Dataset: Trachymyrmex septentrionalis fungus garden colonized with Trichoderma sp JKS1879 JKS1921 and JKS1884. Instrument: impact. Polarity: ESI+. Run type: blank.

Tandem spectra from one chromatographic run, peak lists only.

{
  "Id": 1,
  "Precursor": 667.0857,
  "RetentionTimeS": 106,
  "m_z": [168.0647, 208.9606, 209.9543, 237.1008, 253.0043, 300.9737, 311.0029, 325.9556, 331.9506, 352.0369, 412.8678, 458.9160, 474.8670, 476.9909, 477.9742, 497.2269, 540.0073, 540.8419, 558.0132, 602.0142, 622.0273, 623.0274],
  "relInt": [3, 3, 2, 2, 3, 2, 2, 3, 3, 2, 2, 2, 3, 3, 3, 3, 12, 3, 3, 3, 100, 19]
}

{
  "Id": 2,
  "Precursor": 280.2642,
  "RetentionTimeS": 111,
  "m_z": [98.0666, 99.0684, 100.0755, 121.0282, 133.1048, 149.0252, 150.0250, 154.9367, 167.0891, 168.1067, 194.0518, 200.0930, 213.1410, 219.0558, 230.0379, 233.1054, 236.1473, 237.1597, 241.1006, 251.1641, 275.1521, 278.2042],
  "relInt": [12, 8, 9, 11, 13, 100, 9, 11, 7, 11, 9, 11, 8, 9, 7, 8, 9, 14, 9, 8, 8, 8]
}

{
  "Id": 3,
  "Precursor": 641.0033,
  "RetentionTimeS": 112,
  "m_z": [158.0403, 168.0027, 298.0345, 309.0434, 333.9837, 404.7906, 417.0247, 419.2682, 512.0560, 561.9818, 601.9521, 602.0190, 603.0320],
  "relInt": [11, 12, 12, 12, 12, 11, 11, 11, 12, 12, 18, 100, 19]
}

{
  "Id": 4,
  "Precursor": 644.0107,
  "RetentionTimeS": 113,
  "m_z": [127.9922, 163.1494, 175.0299, 176.0664, 226.9775, 228.9805, 301.9765, 310.9866, 320.2816, 330.9864, 333.2868, 350.9346, 351.9197, 360.0343, 440.0358, 453.9935, 520.0035, 542.0099, 602.0143, 644.0105],
  "relInt": [6, 5, 7, 5, 5, 8, 6, 7, 5, 6, 6, 5, 7, 6, 7, 6, 11, 7, 27, 100]
}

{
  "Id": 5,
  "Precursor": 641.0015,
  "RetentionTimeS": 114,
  "m_z": [120.9807, 143.0144, 337.9820, 362.8796, 378.0367, 384.9917, 455.9847, 517.9409, 540.0114, 601.9742, 602.0270, 603.0220],
  "relInt": [17, 11, 11, 14, 11, 13, 15, 11, 23, 20, 100, 49]
}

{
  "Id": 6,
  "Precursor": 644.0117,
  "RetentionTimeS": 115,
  "m_z": [99.9961, 176.0708, 191.9545, 273.0439, 288.1081, 317.1894, 318.1108, 330.1167, 338.1747, 348.2422, 393.9916, 421.2714, 457.9886, 468.8946, 497.9923, 579.9631, 602.0259, 603.0353, 638.9820, 644.0083],
  "relInt": [6, 6, 7, 7, 6, 6, 6, 6, 6, 6, 8, 5, 11, 7, 6, 7, 45, 6, 7, 100]
}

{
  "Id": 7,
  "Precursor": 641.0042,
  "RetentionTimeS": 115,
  "m_z": [161.1338, 181.0340, 226.1504, 251.0996, 267.1219, 292.9458, 331.0349, 351.1456, 414.2741, 437.9809, 464.2362, 518.0153, 563.0286, 582.0337, 602.0250, 603.0286],
  "relInt": [7, 11, 7, 8, 10, 8, 13, 9, 8, 12, 8, 9, 10, 10, 100, 12]
}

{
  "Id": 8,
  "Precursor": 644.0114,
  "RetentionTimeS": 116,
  "m_z": [121.9833, 230.9941, 250.0186, 312.9499, 322.1259, 340.9182, 355.0818, 357.0130, 404.4924, 409.0457, 477.3541, 490.0066, 517.9962, 535.9170, 582.0248, 602.0228, 639.9617, 644.0131],
  "relInt": [8, 6, 5, 5, 6, 5, 5, 7, 7, 6, 5, 6, 6, 5, 10, 56, 6, 100]
}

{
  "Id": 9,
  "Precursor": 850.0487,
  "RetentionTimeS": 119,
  "m_z": [195.0312, 219.0283, 239.0976, 251.0366, 328.9590, 368.9814, 504.9278, 561.1507, 604.8753, 622.0253, 644.0003, 676.0095, 714.9675, 808.0020, 809.0072],
  "relInt": [7, 7, 12, 6, 6, 8, 6, 6, 8, 9, 7, 8, 7, 100, 31]
}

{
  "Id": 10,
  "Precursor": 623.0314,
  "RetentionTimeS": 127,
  "m_z": [269.9365, 287.9474, 289.9431, 290.9260, 329.9572, 331.9532, 351.9599, 353.9548, 393.9693, 395.9641, 413.9756, 415.9711, 455.9865, 457.9823, 475.9924, 477.9879, 478.9878, 540.0054, 541.0079, 558.0155, 559.0175, 623.0307],
  "relInt": [4, 4, 6, 4, 4, 11, 8, 4, 21, 4, 14, 13, 18, 7, 21, 39, 4, 97, 12, 34, 4, 100]
}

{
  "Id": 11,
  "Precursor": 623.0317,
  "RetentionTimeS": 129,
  "m_z": [289.9446, 329.9571, 331.9532, 351.9597, 353.9564, 373.9643, 393.9703, 395.9677, 413.9759, 415.9726, 455.9870, 457.9829, 475.9938, 477.9894, 478.9834, 540.0061, 541.0085, 558.0166, 623.0322],
  "relInt": [6, 4, 10, 9, 4, 4, 21, 4, 13, 13, 18, 6, 21, 35, 4, 94, 11, 31, 100]
}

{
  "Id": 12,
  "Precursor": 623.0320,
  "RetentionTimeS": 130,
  "m_z": [289.9427, 290.9290, 331.9537, 351.9604, 353.9547, 373.9610, 393.9717, 413.9768, 415.9717, 455.9865, 457.9823, 475.9929, 477.9895, 478.9882, 540.0060, 541.0081, 558.0160, 559.0182, 623.0320],
  "relInt": [6, 4, 10, 7, 5, 4, 20, 13, 13, 18, 5, 22, 39, 5, 94, 12, 32, 5, 100]
}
